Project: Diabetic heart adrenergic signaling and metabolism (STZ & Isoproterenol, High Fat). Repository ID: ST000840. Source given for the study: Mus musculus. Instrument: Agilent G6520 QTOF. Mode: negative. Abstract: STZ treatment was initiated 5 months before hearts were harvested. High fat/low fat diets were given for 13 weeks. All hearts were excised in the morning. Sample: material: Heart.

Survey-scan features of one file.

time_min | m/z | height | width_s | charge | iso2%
27.33 | 359.120 | 3.1e3 | 13 | - | -
27.33 | 447.274 | 1.5e3 | 23 | - | -
27.38 | 311.170 | 4.4e3 | 10 | - | -
27.38 | 241.218 | 3.6e3 | 12 | - | -
27.40 | 543.101 | 3.3e3 | 20 | - | -
27.40 | 545.106 | 1.4e3 | 17 | 1 | -
27.42 | 421.228 | 1.3e4 | 9 | 1 | 9
27.42 | 579.082 | 1.4e3 | 18 | - | -
27.43 | 405.157 | 6.7e4 | 18 | 1 | 13
27.43 | 441.134 | 5.2e4 | 18 | 1 | 47
27.43 | 427.139 | 2.2e3 | 23 | 1 | -
27.45 | 293.180 | 5.4e3 | 9 | 1 | -
27.45 | 466.159 | 2.0e3 | 5 | - | -
27.45 | 461.280 | 1.6e3 | 17 | - | -
27.45 | 544.105 | 1.5e3 | 19 | - | -
27.47 | 349.204 | 1.4e3 | 9 | - | -
27.48 | 325.185 | 5.9e3 | 10 | 1 | 8
27.50 | 380.977 | 1.3e3 | 58 | - | -
27.52 | 337.207 | 1.5e3 | 12 | - | -
27.53 | 255.234 | 2.2e4 | 11 | 1 | -
27.55 | 257.926 | 2.1e3 | 97 | - | -
27.55 | 307.197 | 1.7e3 | 10 | - | -
27.55 | 289.059 | 1.4e3 | 36 | - | -
27.55 | 487.285 | 1.4e3 | 41 | - | -
27.58 | 196.904 | 1.5e3 | 14 | - | -
27.60 | 339.201 | 2.3e3 | 10 | 1 | 17
27.66 | 269.250 | 1.8e3 | 17 | - | -
27.71 | 321.211 | 1.6e3 | 11 | 1 | -
27.73 | 196.905 | 1.6e3 | 48 | - | -
27.80 | 479.177 | 3.2e3 | 22 | - | -
27.83 | 515.152 | 2.7e3 | 23 | 1 | 51
27.90 | 283.265 | 1.5e4 | 15 | 1 | 2
27.93 | 285.100 | 1.4e3 | 88 | - | -
28.13 | 195.907 | 1.4e3 | 116 | - | -
28.15 | 211.080 | 1.7e3 | 81 | - | -
28.19 | 263.007 | 2.2e3 | 126 | - | -
28.43 | 331.269 | 1.0e4 | 48 | 1 | 9
28.44 | 635.210 | 9.5e3 | 31 | 1 | -
28.48 | 599.233 | 8.7e3 | 33 | 1 | 23
28.49 | 637.209 | 5.4e3 | 32 | 1 | 21
28.54 | 391.290 | 6.6e3 | 55 | 1 | 11
28.54 | 367.245 | 1.7e3 | 52 | - | -
28.63 | 234.924 | 1.6e3 | 52 | - | -
28.64 | 195.906 | 1.5e3 | 15 | - | -
28.64 | 959.975 | 1.4e3 | 174 | - | -
28.66 | 196.906 | 1.4e3 | 53 | - | -
28.68 | 291.089 | 1.3e3 | 14 | - | -
28.76 | 210.932 | 1.5e3 | 42 | - | -
28.78 | 233.046 | 1.3e3 | 78 | - | -
28.89 | 659.199 | 1.4e3 | 58 | - | -
28.91 | 195.910 | 1.3e3 | 14 | - | -
29.09 | 257.926 | 1.9e3 | 64 | - | -
29.11 | 247.046 | 1.3e3 | 25 | - | -
29.12 | 234.925 | 1.4e3 | 105 | - | -
29.21 | 176.898 | 2.1e3 | 141 | - | -
29.27 | 136.893 | 1.4e3 | 72 | - | -
29.31 | 389.310 | 4.0e3 | 67 | 1 | -
29.36 | 196.906 | 1.4e3 | 29 | - | -
29.37 | 330.291 | 1.5e3 | 66 | - | -
29.37 | 828.991 | 1.4e3 | 130 | - | -
29.49 | 329.289 | 5.7e3 | 80 | - | -
29.50 | 291.093 | 1.5e3 | 9 | - | -
29.57 | 959.968 | 1.4e3 | 9 | - | -
29.62 | 263.010 | 1.4e3 | 17 | - | -
29.65 | 247.049 | 1.3e3 | 50 | - | -
29.67 | 842.591 | 1.4e3 | 235 | - | -
29.72 | 195.907 | 1.5e3 | 93 | - | -
29.77 | 289.060 | 1.5e3 | 131 | - | -
29.79 | 289.058 | 1.4e3 | 12 | - | -
29.82 | 196.906 | 1.3e3 | 31 | - | -
29.84 | 233.045 | 1.5e3 | 61 | - | -
29.89 | 793.309 | 1.5e3 | 49 | - | -
29.94 | 391.289 | 2.6e3 | 45 | - | -
29.94 | 829.285 | 1.7e3 | 48 | 1 | 74
30.04 | 257.925 | 1.8e3 | 106 | - | -
30.10 | 959.975 | 1.4e3 | 30 | - | -
30.15 | 195.905 | 1.5e3 | 7 | - | -
30.18 | 176.898 | 1.7e3 | 42 | - | -
30.23 | 263.007 | 1.4e3 | 88 | - | -
30.28 | 674.484 | 1.7e3 | 363 | - | -
30.33 | 291.091 | 1.5e3 | 11 | - | -
30.37 | 247.047 | 1.5e3 | 25 | - | -
30.40 | 291.088 | 1.6e3 | 60 | - | -
30.43 | 845.610 | 1.5e3 | 312 | - | -
30.48 | 312.910 | 1.6e3 | 101 | - | -
30.76 | 291.090 | 1.6e3 | 14 | - | -
31.01 | 233.044 | 1.6e3 | 120 | - | -
31.01 | 247.047 | 1.3e3 | 17 | - | -
31.20 | 247.051 | 1.5e3 | 59 | - | -
31.20 | 196.905 | 1.3e3 | 36 | - | -
31.25 | 176.898 | 1.9e3 | 204 | - | -
31.30 | 406.160 | 1.3e3 | 150 | - | -
31.31 | 291.088 | 1.4e3 | 59 | - | -
31.36 | 289.060 | 1.5e3 | 27 | - | -
31.43 | 208.936 | 2.1e3 | 111 | - | -
31.51 | 233.000 | 1.3e3 | 30 | - | -
31.58 | 289.060 | 1.4e3 | 72 | - | -
31.66 | 257.924 | 1.5e3 | 14 | - | -
32.03 | 195.907 | 1.4e3 | 135 | - | -
32.11 | 257.927 | 1.4e3 | 23 | - | -
